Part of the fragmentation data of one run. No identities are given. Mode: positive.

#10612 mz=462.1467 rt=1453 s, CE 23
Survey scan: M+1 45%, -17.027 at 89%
56.025 890
152.960 979
168.895 999
218.122 967
258.841 970
406.694 967

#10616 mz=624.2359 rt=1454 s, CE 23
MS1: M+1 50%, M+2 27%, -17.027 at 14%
81.892 442
191.155 451
228.961 999
270.231 503
287.773 494
332.207 442
388.193 461

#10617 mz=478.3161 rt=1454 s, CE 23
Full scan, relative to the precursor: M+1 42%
150.990 576
182.862 476
202.066 999
254.914 483

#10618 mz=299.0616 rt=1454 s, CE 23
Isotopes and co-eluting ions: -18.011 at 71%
52.353 348
60.329 327
76.144 356
94.680 372
128.014 399
135.578 347
181.290 375
219.422 350
225.128 999
225.499 300

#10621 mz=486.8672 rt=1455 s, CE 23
67.056 422
115.069 406
202.066 777
228.968 999
267.092 455
270.278 458
461.212 481

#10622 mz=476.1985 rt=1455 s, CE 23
52.020 549
62.935 489
97.106 590
114.026 566
181.192 503
202.066 962
202.089 999
228.964 769
229.869 596
287.297 580

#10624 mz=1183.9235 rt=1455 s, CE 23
228.970 982
285.757 813
397.163 812
410.279 932
563.519 999
738.101 797
1008.456 922

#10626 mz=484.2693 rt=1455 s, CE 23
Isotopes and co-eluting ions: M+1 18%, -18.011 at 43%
60.035 319
217.199 352
369.193 341
484.276 999

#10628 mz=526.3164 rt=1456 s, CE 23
61.904 134
76.028 130
100.043 129
228.966 999
358.662 130
442.035 126
449.720 149
497.753 140

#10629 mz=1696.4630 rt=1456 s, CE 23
156.709 640
202.089 999
521.373 634
537.974 587
732.302 679
957.795 662
1224.128 571
1227.763 567
1253.170 570
1312.281 581

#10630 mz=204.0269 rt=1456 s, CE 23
58.981 145
69.031 138
75.944 159
76.989 143
79.939 157
103.059 129
107.110 134
184.061 136
202.066 206
204.027 999

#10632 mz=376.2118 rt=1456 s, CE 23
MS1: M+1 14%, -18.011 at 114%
68.944 514
112.123 486
202.066 999
224.801 650
228.960 693
228.972 580
359.694 561

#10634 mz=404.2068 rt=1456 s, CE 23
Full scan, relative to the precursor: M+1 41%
130.895 656
177.937 819
228.963 999
322.849 753
353.944 964

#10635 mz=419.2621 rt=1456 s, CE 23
69.916 710
81.008 718
130.994 739
159.065 716
215.852 646
228.965 821
289.901 999

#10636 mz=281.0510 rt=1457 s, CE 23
90.077 412
155.189 289
211.022 369
281.051 999

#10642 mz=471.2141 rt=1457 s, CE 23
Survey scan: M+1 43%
87.043 149
116.938 175
251.050 190
251.181 165
348.299 194
422.457 151
460.865 156
468.399 165
471.215 999

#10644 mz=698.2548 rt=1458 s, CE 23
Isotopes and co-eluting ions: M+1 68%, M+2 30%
73.970 463
113.869 480
228.968 999
242.964 471
273.227 466
341.964 514
357.179 465
432.188 495
482.200 577
639.745 550

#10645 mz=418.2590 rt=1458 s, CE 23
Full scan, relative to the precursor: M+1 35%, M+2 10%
50.822 820
61.410 918
68.162 943
70.477 853
76.848 848
92.832 828
111.215 906
135.230 921
155.005 999
228.972 896

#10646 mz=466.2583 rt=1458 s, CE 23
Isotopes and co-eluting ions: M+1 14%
88.978 999
160.905 830
228.966 911
305.323 861

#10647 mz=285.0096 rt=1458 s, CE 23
79.041 130
228.966 999
242.746 153

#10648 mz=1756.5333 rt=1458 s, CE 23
157.407 798
163.800 776
183.032 719
276.986 776
284.071 867
327.895 914
361.844 974
589.641 999
1141.460 936
1638.505 882

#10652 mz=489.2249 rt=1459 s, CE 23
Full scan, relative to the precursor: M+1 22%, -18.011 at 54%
100.105 49
108.973 49
121.147 51
187.833 54
228.965 70
418.995 58
489.225 999

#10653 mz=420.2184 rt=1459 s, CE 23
50.914 757
56.964 668
69.099 626
228.969 999
251.899 678
270.264 736
385.695 781

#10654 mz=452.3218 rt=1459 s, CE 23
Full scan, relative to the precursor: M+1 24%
72.083 863
88.026 845
111.130 905
118.838 999
161.133 867
399.371 960

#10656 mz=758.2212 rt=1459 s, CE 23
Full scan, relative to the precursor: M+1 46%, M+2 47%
221.085 209
239.095 159
281.050 351
299.062 999
341.019 165
355.070 408
359.028 357
415.036 462
429.088 569
503.107 508

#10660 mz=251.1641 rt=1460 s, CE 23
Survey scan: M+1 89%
75.044 217
97.873 190
125.028 200
131.004 186
135.081 560
148.910 213
202.066 439
251.164 999

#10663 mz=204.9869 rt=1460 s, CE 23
46.060 86
63.031 79
63.908 81
88.978 119
121.865 95
202.066 180
204.987 999

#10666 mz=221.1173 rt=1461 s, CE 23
90.977 234
98.925 52
221.117 999

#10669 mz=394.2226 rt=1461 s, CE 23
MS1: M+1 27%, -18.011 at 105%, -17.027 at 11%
56.037 826
74.953 713
126.945 705
228.969 999
300.739 768

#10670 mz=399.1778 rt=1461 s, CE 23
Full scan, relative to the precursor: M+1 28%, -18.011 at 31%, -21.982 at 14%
76.955 18
80.018 21
98.043 20
214.854 24
225.013 20
399.178 999

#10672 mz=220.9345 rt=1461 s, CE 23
63.531 240
66.527 214
68.755 249
74.410 198
86.826 191
90.977 999
135.300 185
168.590 227
181.349 196
202.078 912

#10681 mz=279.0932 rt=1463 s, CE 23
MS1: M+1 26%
176.896 42
202.078 251
228.967 70
279.093 999

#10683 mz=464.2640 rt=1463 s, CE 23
72.916 160
108.910 162
109.034 155
202.078 999
226.940 206
228.958 731
228.975 559
314.311 176
337.225 167

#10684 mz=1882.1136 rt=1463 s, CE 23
196.637 205
202.078 999
203.082 257
269.282 224
410.268 211
452.974 245
498.883 220
523.723 219
1333.402 224
1472.236 235

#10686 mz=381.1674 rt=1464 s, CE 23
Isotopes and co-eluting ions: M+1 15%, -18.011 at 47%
68.000 59
103.048 55
202.078 234
381.167 999

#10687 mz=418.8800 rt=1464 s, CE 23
94.874 147
202.078 999
228.957 509
228.973 673
241.255 190
265.062 148
280.182 152
371.289 151

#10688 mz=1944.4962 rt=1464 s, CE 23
182.968 258
202.078 999
230.349 247
492.365 266
653.406 372
847.494 260
968.234 310
1044.173 276
1123.347 348

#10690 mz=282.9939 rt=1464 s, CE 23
104.015 160
202.078 999
203.053 150
257.152 150

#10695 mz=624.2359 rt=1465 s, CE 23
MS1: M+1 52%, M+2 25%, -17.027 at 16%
86.044 793
162.825 766
195.863 796
278.914 748
457.654 999
514.927 802

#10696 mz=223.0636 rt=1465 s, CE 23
123.996 209
142.143 209
223.063 999

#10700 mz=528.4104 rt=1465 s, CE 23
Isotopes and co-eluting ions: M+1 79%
166.955 810
251.310 723
326.168 999
372.740 776
485.306 885

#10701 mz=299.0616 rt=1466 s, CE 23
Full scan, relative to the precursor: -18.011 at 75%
56.061 335
70.917 342
80.102 327
99.046 384
176.066 341
225.127 621
228.966 999
294.135 303
299.063 353

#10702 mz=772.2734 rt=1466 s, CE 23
80.948 999
164.812 582
173.044 679
370.379 787
504.417 588
534.461 722
699.156 720

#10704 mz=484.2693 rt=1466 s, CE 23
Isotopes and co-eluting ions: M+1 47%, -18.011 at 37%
235.039 473
259.898 503
416.408 425
484.275 999

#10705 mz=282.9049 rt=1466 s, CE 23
56.922 504
228.963 999
262.734 533

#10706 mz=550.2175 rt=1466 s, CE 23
113.147 723
158.928 679
228.962 999
292.834 724
534.881 741

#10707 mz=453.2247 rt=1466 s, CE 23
59.027 232
88.979 272
102.949 236
116.889 270
347.784 260
348.697 243
391.206 297
453.226 999

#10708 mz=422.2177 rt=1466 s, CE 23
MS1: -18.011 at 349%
53.941 910
75.003 890
86.907 975
88.978 999
90.860 921
99.131 979
335.304 861
340.132 846

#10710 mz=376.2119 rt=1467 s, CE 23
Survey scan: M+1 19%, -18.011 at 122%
53.959 478
88.978 689
117.854 449
228.970 999
236.868 438
354.854 544

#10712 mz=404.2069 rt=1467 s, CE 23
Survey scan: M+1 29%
53.901 179
119.857 172
202.066 300
228.956 361
228.972 999
333.049 187

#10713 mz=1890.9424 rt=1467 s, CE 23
171.658 182
223.357 180
228.955 386
228.971 999
308.572 202
795.353 179
810.375 184
1028.669 173
1357.484 188
1437.463 176

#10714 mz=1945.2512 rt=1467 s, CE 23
154.725 800
156.240 730
313.805 860
386.565 999
491.188 852
508.906 766
528.433 710
750.809 931
1169.343 915

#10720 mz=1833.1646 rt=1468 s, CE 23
164.955 869
210.067 790
212.022 889
215.379 792
324.969 899
399.292 999
437.305 914
488.539 801
1046.503 899
1249.560 910

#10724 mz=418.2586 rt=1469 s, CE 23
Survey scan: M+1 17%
71.050 630
77.056 514
202.066 999
228.967 979
298.014 497
334.267 519
413.970 503

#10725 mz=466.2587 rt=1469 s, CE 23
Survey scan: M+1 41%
79.925 749
93.896 656
109.065 549
228.963 999

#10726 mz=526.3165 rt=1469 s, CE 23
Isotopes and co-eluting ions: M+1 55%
59.981 832
75.902 943
139.938 946
166.000 814
187.968 852
368.365 999

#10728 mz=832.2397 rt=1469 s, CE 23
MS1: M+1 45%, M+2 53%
89.111 97
203.070 92
228.965 195
239.095 198
281.052 145
299.061 283
355.070 999
415.035 122
429.088 175
629.953 88

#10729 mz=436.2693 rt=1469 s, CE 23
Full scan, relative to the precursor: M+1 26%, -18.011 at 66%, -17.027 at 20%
59.930 755
95.957 701
104.918 711
228.969 999

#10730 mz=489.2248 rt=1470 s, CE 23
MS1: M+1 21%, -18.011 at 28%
54.939 57
418.998 74
424.324 46
489.225 999

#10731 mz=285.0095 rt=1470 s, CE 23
109.124 930
115.881 976
180.861 999
184.110 979

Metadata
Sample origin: Homo sapiens
MS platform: Thermo Orbitrap Exploris 240
Study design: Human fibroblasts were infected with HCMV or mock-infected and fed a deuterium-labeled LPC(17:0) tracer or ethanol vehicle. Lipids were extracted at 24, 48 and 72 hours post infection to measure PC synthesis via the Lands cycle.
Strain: HFF-hTERT fibroblasts
Treatment: mock infection
Time: 24 hours post infection
Material: cultured fibroblast cells
Dataset: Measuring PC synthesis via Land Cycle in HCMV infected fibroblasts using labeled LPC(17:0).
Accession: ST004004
